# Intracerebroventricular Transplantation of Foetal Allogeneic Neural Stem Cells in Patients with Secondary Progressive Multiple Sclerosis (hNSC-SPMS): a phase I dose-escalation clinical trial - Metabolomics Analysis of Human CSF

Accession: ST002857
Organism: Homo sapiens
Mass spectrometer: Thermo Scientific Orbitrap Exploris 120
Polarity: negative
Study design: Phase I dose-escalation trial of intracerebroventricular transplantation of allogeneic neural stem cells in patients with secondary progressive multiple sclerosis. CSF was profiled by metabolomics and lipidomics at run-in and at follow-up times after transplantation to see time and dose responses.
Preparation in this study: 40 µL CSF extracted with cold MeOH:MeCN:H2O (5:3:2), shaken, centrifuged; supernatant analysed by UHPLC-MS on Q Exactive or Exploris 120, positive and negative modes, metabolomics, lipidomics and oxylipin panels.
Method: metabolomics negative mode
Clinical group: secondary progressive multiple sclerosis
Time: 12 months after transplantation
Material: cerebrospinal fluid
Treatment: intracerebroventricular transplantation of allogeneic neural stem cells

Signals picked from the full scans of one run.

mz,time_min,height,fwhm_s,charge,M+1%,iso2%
155.0714,1.96,1.0e5,3,-,-,-
421.2232,1.97,5.5e5,1,-,-,-
297.1196,1.97,4.2e5,10,-,-,-
393.1717,1.97,3.6e5,1,-,-,-
150.9888,1.97,3.6e5,1,-,-,-
379.1560,1.97,2.7e5,1,-,-,-
369.1272,1.97,2.5e5,1,-,-,-
226.9869,1.97,2.5e5,1,-,-,-
397.1786,1.97,2.4e5,1,-,-,-
302.0593,1.97,2.2e5,1,-,-,-
366.2175,1.97,1.2e5,1,-,-,-
208.1092,1.97,8.9e4,6,-,-,-
371.1247,1.97,8.8e4,1,-,-,-
297.2071,1.97,8.5e4,1,-,-,-
279.1636,1.97,9.2e5,1,-,-,-
300.0256,1.97,2.3e5,2,-,-,-
445.2960,1.97,1.3e5,1,-,-,-
223.0203,1.97,1.3e5,4,-,-,-
212.1292,1.97,1.1e5,1,-,-,-
158.9103,1.97,7.9e4,3,-,-,-
307.1552,1.97,7.4e4,2,-,-,-
299.0265,1.98,1.2e6,1,-,-,-
161.1003,1.98,9.2e5,10,-,-,-
227.7935,1.98,2.1e5,9,-,-,-
182.9549,1.98,1.9e5,11,-,-,-
314.7288,1.98,1.5e5,6,-,-,-
339.1814,1.98,9.0e4,3,-,-,-
359.0474,1.98,7.8e4,1,-,-,-
305.2156,1.98,8.9e5,1,1,17,-
147.9465,1.98,4.2e5,10,-,-,-
257.1759,1.98,2.8e5,3,-,-,-
125.9003,1.98,2.8e5,9,-,-,-
227.1653,1.98,1.4e5,1,-,-,-
136.8632,1.99,4.0e5,8,-,-,-
253.0753,1.99,1.9e5,1,-,-,-
156.0667,1.99,1.2e5,2,-,-,-
269.1759,1.99,7.1e4,4,-,-,-
303.1814,1.99,7.0e4,4,-,-,-
403.3064,1.99,7.0e4,5,-,-,-
297.1692,1.99,6.9e4,3,-,-,-
199.1340,1.99,4.7e5,3,-,-,-
214.8329,1.99,2.9e5,7,-,-,-
179.0563,1.99,2.4e5,2,-,-,-
138.0197,1.99,1.2e5,1,-,-,-
337.1844,1.99,1.2e5,1,-,-,-
332.1739,1.99,1.2e5,2,-,-,-
190.0510,1.99,1.1e5,1,-,-,-
251.0777,1.99,6.9e4,2,-,-,-
523.1341,1.99,6.9e4,7,-,-,-
221.8005,2.00,1.3e6,9,-,-,-
282.0417,2.00,4.6e5,1,-,-,-
150.0019,2.00,4.1e5,2,-,-,-
407.1873,2.00,2.7e5,1,-,-,-
167.8366,2.00,2.6e5,6,-,-,-
383.1429,2.00,2.5e5,1,-,-,-
216.8302,2.00,1.2e5,6,-,-,-
385.1398,2.00,9.0e4,1,-,-,-
149.0608,2.00,1.5e6,2,1,9,-
397.2266,2.00,9.8e5,1,-,-,-
123.9021,2.00,7.2e5,12,-,-,-
149.9447,2.00,2.0e5,9,-,-,-
271.8877,2.00,1.1e5,10,-,-,-
239.0953,2.00,8.0e4,5,-,-,-
171.8318,2.00,7.9e4,3,-,-,-
162.1037,2.00,7.8e4,6,-,-,-
410.1619,2.00,7.0e4,1,-,-,-
115.0037,2.00,6.9e4,6,-,-,-
225.7958,2.01,8.1e5,8,-,-,-
180.9568,2.01,4.1e5,11,-,-,-
323.1900,2.01,2.8e5,1,-,-,-
415.2339,2.01,1.9e5,2,-,-,-
168.0302,2.01,1.6e5,1,-,-,-
103.9567,2.01,1.5e5,9,-,-,-
805.7154,2.01,1.3e5,1,-,-,-
319.2314,2.01,1.3e5,2,-,-,-
105.9549,2.01,9.3e4,6,-,-,-
355.0107,2.01,1.4e6,1,-,-,-
318.0361,2.01,1.3e6,1,-,-,-
319.0339,2.01,9.4e5,1,-,-,-
161.0458,2.01,7.5e5,1,-,-,-
261.0984,2.01,7.0e5,1,-,-,-
378.0568,2.01,6.4e5,1,-,-,-
178.0768,2.01,6.1e5,1,-,-,-
354.0126,2.01,5.7e5,1,-,-,-
275.1141,2.01,5.7e5,2,1,12,-
380.0326,2.01,4.7e5,1,-,-,-
379.0550,2.01,4.5e5,1,-,-,-
364.0412,2.01,4.5e5,1,-,-,-
321.1196,2.01,3.9e5,2,-,-,-
365.0393,2.01,3.4e5,1,-,-,-
212.8347,2.01,2.9e5,8,-,-,-
399.0401,2.01,2.8e5,1,-,-,-
356.0097,2.01,2.4e5,1,-,-,-
244.9974,2.01,2.0e5,1,-,-,-
157.1234,2.01,2.0e5,11,-,-,-
431.0309,2.01,1.4e5,1,-,-,-
269.2122,2.01,1.2e5,4,-,-,-
172.9579,2.01,9.8e4,1,-,-,-
343.2125,2.01,1.1e6,2,1,21,-
722.6867,2.01,3.2e5,1,-,-,-
521.1372,2.01,3.0e5,19,-,-,-
302.0050,2.01,2.7e5,1,-,-,-
347.0111,2.01,1.9e5,1,-,-,-
313.0422,2.01,1.6e5,2,-,-,-
389.1815,2.01,1.1e5,2,-,-,-
358.9932,2.01,1.1e5,2,-,-,-
269.8895,2.01,1.0e5,5,-,-,-
236.8792,2.01,9.9e4,7,-,-,-
238.8774,2.01,9.5e4,6,-,-,-
294.1791,2.02,3.7e5,1,-,-,-
445.2961,2.02,3.2e5,1,-,-,-
403.1967,2.02,2.9e5,2,-,-,-
409.2361,2.02,2.8e5,1,1,24,-
291.1601,2.02,8.6e4,2,-,-,-
371.0839,2.02,8.1e4,9,-,-,-
708.3486,2.02,8.4e5,1,3,107,-
179.9858,2.02,3.5e5,1,-,-,-
329.2882,2.02,3.4e5,6,-,-,-
152.0353,2.02,1.3e5,3,-,-,-
271.1188,2.02,7.4e4,1,-,-,-
368.0686,2.03,1.3e6,1,-,-,-
554.3463,2.03,1.1e6,2,1,30,5
307.1946,2.03,5.1e5,4,1,12,-
237.0440,2.03,4.2e5,3,-,-,-
335.1174,2.03,2.8e5,1,-,-,-
285.1707,2.03,2.7e5,2,-,-,-
390.2947,2.03,2.3e5,4,-,-,-
125.8991,2.03,2.2e5,8,-,-,-
371.0938,2.03,9.3e4,1,-,-,-
251.1140,2.03,7.6e4,9,-,-,-
337.2055,2.03,8.8e5,1,-,-,-
283.2643,2.03,7.4e5,12,-,-,-
300.0256,2.03,6.2e5,2,-,-,-
417.3222,2.03,4.9e5,13,-,-,-
335.1353,2.03,4.2e5,2,-,-,-
316.0745,2.03,3.7e5,1,-,-,-
429.1801,2.03,2.8e5,9,-,-,-
277.1296,2.03,2.3e5,1,-,-,-
302.0593,2.03,2.2e5,1,-,-,-
167.0201,2.03,2.2e5,2,-,-,-
540.3307,2.03,2.1e5,2,-,-,-
175.0764,2.03,2.0e5,3,-,-,-
303.0570,2.03,1.3e5,2,-,-,-
127.8973,2.03,1.1e5,12,-,-,-
287.1864,2.03,8.4e4,3,-,-,-
455.2671,2.03,7.8e4,3,-,-,-
270.2075,2.04,5.0e5,1,-,-,-
277.1445,2.04,4.7e5,1,-,-,-
604.3622,2.04,3.3e5,2,1,36,-
291.0313,2.04,1.9e5,2,-,-,-
435.2515,2.04,1.6e5,1,-,-,-
241.2173,2.04,1.2e5,8,-,-,-
530.3021,2.04,1.2e5,3,-,-,-
655.1591,2.04,1.0e5,13,-,-,-
375.2571,2.04,8.2e4,2,-,-,-
590.3463,2.04,7.8e4,1,-,-,-
269.2487,2.04,7.3e4,7,-,-,-
158.0611,2.04,1.2e6,1,1,8,-
374.0440,2.04,7.8e5,2,-,-,-
375.0419,2.04,6.4e5,2,1,19,-
195.1027,2.04,4.1e5,1,-,-,-
227.1288,2.04,1.8e5,2,-,-,-
391.0557,2.04,1.4e5,2,-,-,-
417.2106,2.05,7.6e5,1,1,16,-
427.0325,2.05,4.5e5,2,1,25,54
163.0765,2.05,1.2e6,1,1,11,-
321.2106,2.05,4.4e5,1,-,-,-
270.0785,2.05,4.2e5,1,-,-,-
357.1227,2.05,2.5e5,9,-,-,-
433.0121,2.05,1.6e5,2,-,-,-
191.0714,2.05,1.6e5,3,-,-,-
243.1603,2.05,1.5e5,1,-,-,-
408.2689,2.05,1.3e5,5,-,-,-
347.0939,2.05,1.3e5,6,-,-,-
533.3518,2.05,1.2e5,2,-,-,-
275.1140,2.05,1.5e6,1,-,-,-
215.1653,2.05,8.8e5,1,-,-,-
366.2220,2.05,7.1e5,5,-,-,-
383.1747,2.05,3.8e5,8,1,23,-
227.1653,2.05,3.4e5,2,-,-,-
443.1958,2.05,3.0e5,7,1,25,-
253.2172,2.05,2.4e5,7,-,-,-
321.1196,2.05,2.3e5,1,-,-,-
283.0495,2.05,2.1e5,2,-,-,-
265.0932,2.05,1.6e5,2,-,-,-
239.0233,2.05,1.1e5,2,-,-,-
277.1108,2.05,1.1e5,2,-,-,-
804.6122,2.05,9.6e4,6,-,-,-
412.9982,2.05,8.9e4,2,-,-,-
330.2917,2.05,8.1e4,8,-,-,-
241.0025,2.05,7.5e4,1,-,-,-
273.0984,2.05,6.9e4,2,-,-,-
339.2360,2.05,6.8e4,3,-,-,-
255.0546,2.06,1.1e6,1,-,-,-
357.0137,2.06,5.5e5,3,1,27,19
469.2828,2.06,2.8e5,2,-,-,-
367.1609,2.06,2.2e5,8,-,-,-
411.0012,2.06,2.2e5,1,-,-,-
871.6908,2.06,2.1e5,6,-,-,-
94.9251,2.06,1.9e5,11,-,-,-
431.2276,2.06,9.3e4,3,-,-,-
183.1027,2.06,9.3e4,1,-,-,-
669.1751,2.06,9.2e4,3,-,-,-
228.9905,2.06,9.0e4,7,-,-,-
412.1717,2.06,7.5e4,3,-,-,-
305.0315,2.06,1.3e6,1,-,-,-
397.0608,2.06,2.5e5,1,-,-,-
177.0557,2.06,2.3e5,2,-,-,-
306.0308,2.06,2.2e5,1,-,-,-
870.6785,2.06,1.3e5,6,-,-,-
819.5953,2.06,1.3e5,2,-,-,-
447.0640,2.06,9.9e4,2,-,-,-
745.1379,2.06,9.9e4,5,-,-,-
371.0657,2.06,9.8e4,2,-,-,-
343.2674,2.06,7.4e4,5,-,-,-
291.0159,2.07,8.6e5,1,-,-,-
352.0332,2.07,8.2e5,2,-,-,-
354.0302,2.07,5.1e5,2,-,-,-
489.2776,2.07,4.8e5,1,1,35,-
378.0532,2.07,4.8e5,2,-,-,-
355.0283,2.07,3.2e5,2,-,-,-
395.2472,2.07,2.3e5,1,-,-,-
429.0503,2.07,1.5e5,2,-,-,-
307.0285,2.07,1.5e5,1,-,-,-
377.2577,2.07,1.1e5,1,-,-,-
171.8317,2.07,1.1e5,5,-,-,-
744.1399,2.07,1.0e5,11,-,-,-
521.2194,2.07,8.6e4,3,-,-,-
729.1416,2.07,7.6e4,6,-,-,-
118.0159,2.07,7.2e4,8,-,-,-
401.3021,2.07,9.2e5,1,1,30,11
229.1809,2.07,5.0e5,2,-,-,-
387.2864,2.07,1.7e5,1,-,-,-
158.9105,2.07,1.1e5,3,-,-,-
497.1285,2.07,1.0e5,3,-,-,-
449.3123,2.07,9.6e4,2,-,-,-
441.2629,2.07,9.4e4,4,-,-,-
167.1077,2.07,8.0e4,4,-,-,-
349.0907,2.07,7.0e4,5,-,-,-
237.1496,2.08,1.2e6,2,1,15,-
305.0671,2.08,9.3e5,1,-,-,-
237.0440,2.08,7.6e5,1,-,-,-
341.0437,2.08,6.6e5,1,-,-,-
379.0501,2.08,5.0e5,2,1,30,14
189.0921,2.08,4.8e5,1,-,-,-
311.1173,2.08,2.7e5,9,-,-,-
247.8430,2.08,2.4e5,4,-,-,-
284.2676,2.08,1.7e5,11,-,-,-
818.5917,2.08,1.5e5,5,-,-,-
174.8871,2.08,1.4e5,3,-,-,-
525.2012,2.08,1.4e5,4,-,-,-
669.1205,2.08,1.3e5,4,1,45,-
249.8406,2.08,1.3e5,2,-,-,-
155.8741,2.08,1.3e5,4,-,-,-
276.1136,2.08,1.2e5,2,-,-,-
843.6596,2.08,1.1e5,5,-,-,-
479.1180,2.08,1.1e5,5,-,-,-
241.1810,2.08,1.0e5,3,-,-,-
248.0799,2.08,1.0e5,8,-,-,-
761.5814,2.08,1.0e5,6,-,-,-
511.3590,2.08,9.2e4,3,-,-,-
146.0347,2.08,8.1e4,9,-,-,-
501.1107,2.08,7.9e4,5,-,-,-
405.2676,2.08,7.6e4,6,-,-,-
804.1970,2.08,7.5e4,7,-,-,-
427.1820,2.08,7.3e4,5,-,-,-
503.1083,2.08,6.7e4,4,-,-,-
255.0546,2.08,1.4e6,1,-,-,-
213.1496,2.08,6.8e5,2,1,16,-
271.1915,2.08,4.8e5,1,-,-,-
92.9280,2.08,2.6e5,5,-,-,-
256.0540,2.08,2.0e5,1,-,-,-
418.3256,2.08,1.7e5,3,-,-,-
211.1272,2.08,1.4e5,3,-,-,-
257.0514,2.08,1.4e5,3,-,-,-
283.1916,2.08,1.4e5,3,-,-,-
743.1392,2.08,1.4e5,5,-,-,-
68.9958,2.08,1.2e5,2,-,-,-
381.1953,2.08,1.2e5,3,-,-,-
319.1404,2.08,1.1e5,1,-,-,-
219.1027,2.08,1.1e5,3,-,-,-
191.1078,2.08,9.2e4,3,-,-,-
445.1383,2.08,8.3e4,9,-,-,-
361.0632,2.09,1.2e6,2,-,-,-
301.0057,2.09,6.6e5,1,-,-,-
245.8450,2.09,3.0e5,3,-,-,-
167.8367,2.09,2.9e5,3,-,-,-
293.1758,2.09,2.6e5,1,-,-,-
357.2283,2.09,2.5e5,2,-,-,-
362.0623,2.09,2.4e5,1,-,-,-
215.0514,2.09,2.2e5,1,-,-,-
119.9470,2.09,1.9e5,6,-,-,-
363.0601,2.09,1.6e5,1,-,-,-
158.9102,2.09,1.4e5,1,-,-,-
451.0228,2.09,9.2e4,1,-,-,-
535.4028,2.09,9.1e4,1,-,-,-
587.3393,2.09,8.9e4,4,-,-,-
435.2783,2.09,8.5e4,2,-,-,-
302.0052,2.09,7.7e4,2,-,-,-
256.8463,2.09,7.1e4,2,-,-,-
389.2921,2.09,1.0e6,11,-,-,-
407.2654,2.09,6.5e5,6,-,-,-
421.1483,2.09,5.1e5,5,1,13,-
117.9287,2.09,4.1e5,18,-,-,-
352.2067,2.09,3.2e5,6,-,-,-
846.6226,2.09,3.2e5,5,1,52,-
306.1968,2.09,3.1e5,6,-,-,-
375.0788,2.09,2.9e5,1,-,-,-
169.8337,2.09,2.5e5,4,-,-,-
454.2743,2.09,1.6e5,5,-,-,-
403.3247,2.09,1.3e5,4,-,-,-
118.9269,2.09,1.2e5,15,-,-,-
367.2225,2.09,1.2e5,6,-,-,-
342.1776,2.09,1.0e5,4,-,-,-
282.9951,2.09,1.0e5,3,-,-,-
226.8014,2.09,8.4e4,2,-,-,-
158.9391,2.09,7.9e4,7,-,-,-
387.2935,2.09,7.8e4,2,-,-,-
549.2899,2.09,7.1e4,5,-,-,-
98.9068,2.09,6.9e4,10,-,-,-
425.1853,2.10,7.9e5,6,-,-,-
134.8661,2.10,5.1e5,12,-,-,-
136.8632,2.10,4.7e5,4,-,-,-
367.2153,2.10,4.2e5,7,-,-,-
519.3907,2.10,3.9e5,5,-,-,-
392.3094,2.10,3.5e5,6,-,-,-
377.2904,2.10,3.0e5,5,-,-,-
156.9123,2.10,2.7e5,4,-,-,-
596.1019,2.10,2.1e5,2,-,-,-
366.1634,2.10,2.0e5,7,-,-,-
673.0978,2.10,1.9e5,2,-,-,-
205.0870,2.10,1.9e5,2,-,-,-
869.6754,2.10,1.8e5,7,-,-,-
391.2891,2.10,1.6e5,5,-,-,-
155.1078,2.10,1.5e5,3,-,-,-
893.1557,2.10,1.2e5,3,1,68,-
444.1423,2.10,1.1e5,8,-,-,-
446.2415,2.10,1.1e5,3,-,-,-
469.2921,2.10,1.1e5,3,-,-,-
287.2227,2.10,1.1e5,4,-,-,-
593.3732,2.10,1.0e5,2,-,-,-
566.3462,2.10,9.4e4,1,-,-,-
451.2917,2.10,8.7e4,5,-,-,-
857.6746,2.10,8.5e4,5,-,-,-
409.2623,2.10,7.6e4,2,-,-,-
510.3646,2.10,7.2e4,4,-,-,-
377.0580,2.10,1.0e6,1,-,-,-
367.0293,2.10,9.0e5,1,-,-,-
391.0737,2.10,9.0e5,1,-,-,-
157.1234,2.10,6.3e5,1,-,-,-
580.3621,2.10,4.9e5,2,-,-,-
367.2618,2.10,4.9e5,6,1,24,-
343.1709,2.10,3.9e5,5,-,-,-
917.9808,2.10,3.9e5,1,-,-,-
470.2611,2.10,3.8e5,5,1,36,-
335.1173,2.10,3.0e5,1,-,-,-
411.1697,2.10,2.9e5,7,-,-,-
366.2686,2.10,2.4e5,6,-,-,-
473.4030,2.10,2.4e5,3,-,-,-
366.1677,2.10,2.2e5,7,-,-,-
136.8917,2.10,2.1e5,3,-,-,-
377.2994,2.10,2.0e5,5,-,-,-
872.6940,2.10,1.3e5,5,-,-,-
185.1547,2.10,7.2e4,9,-,-,-
135.8948,2.10,7.2e4,3,-,-,-
306.2014,2.10,6.9e5,6,-,-,-
149.0095,2.10,4.5e5,2,-,-,-
418.3442,2.10,1.6e5,3,-,-,-
321.2070,2.11,8.2e5,1,-,-,-
93.0192,2.11,1.0e6,2,-,-,-
80.9168,2.11,8.7e5,5,-,-,-
427.0324,2.12,1.2e6,1,-,-,-
242.0381,2.12,8.7e5,1,-,-,-
545.2641,2.12,8.4e5,2,-,-,-
353.0313,2.12,8.1e5,2,-,-,-
150.0092,2.12,7.2e5,2,-,-,-
301.0058,2.12,1.1e6,2,-,-,-
361.0632,2.13,1.2e6,1,-,-,-
540.3307,2.13,1.2e6,2,-,-,-
366.2219,2.13,1.1e6,5,-,-,-
316.0573,2.13,9.2e5,2,-,-,-
359.0474,2.13,1.1e6,1,-,-,-
167.0201,2.13,6.8e5,1,-,-,-
371.1382,2.14,6.5e5,8,-,-,-
263.0596,2.14,8.4e5,1,-,-,-
284.2677,2.14,1.5e5,2,-,-,-
530.0496,2.14,1.2e6,1,-,-,-
221.1215,2.14,9.4e5,7,-,-,-
180.9568,2.14,3.3e5,2,-,-,-
329.2884,2.14,2.8e5,4,-,-,-
203.1077,2.14,2.5e5,1,-,-,-
247.8429,2.14,2.3e5,2,-,-,-
155.8742,2.14,1.8e5,1,-,-,-
142.0203,2.14,1.7e5,2,-,-,-
529.0716,2.14,1.6e5,1,-,-,-
459.1367,2.14,1.6e5,1,-,-,-
465.3046,2.15,1.3e6,1,1,33,-
136.8632,2.15,4.8e5,2,-,-,-
501.0514,2.15,4.2e5,3,-,-,-
313.2021,2.15,2.4e5,2,-,-,-
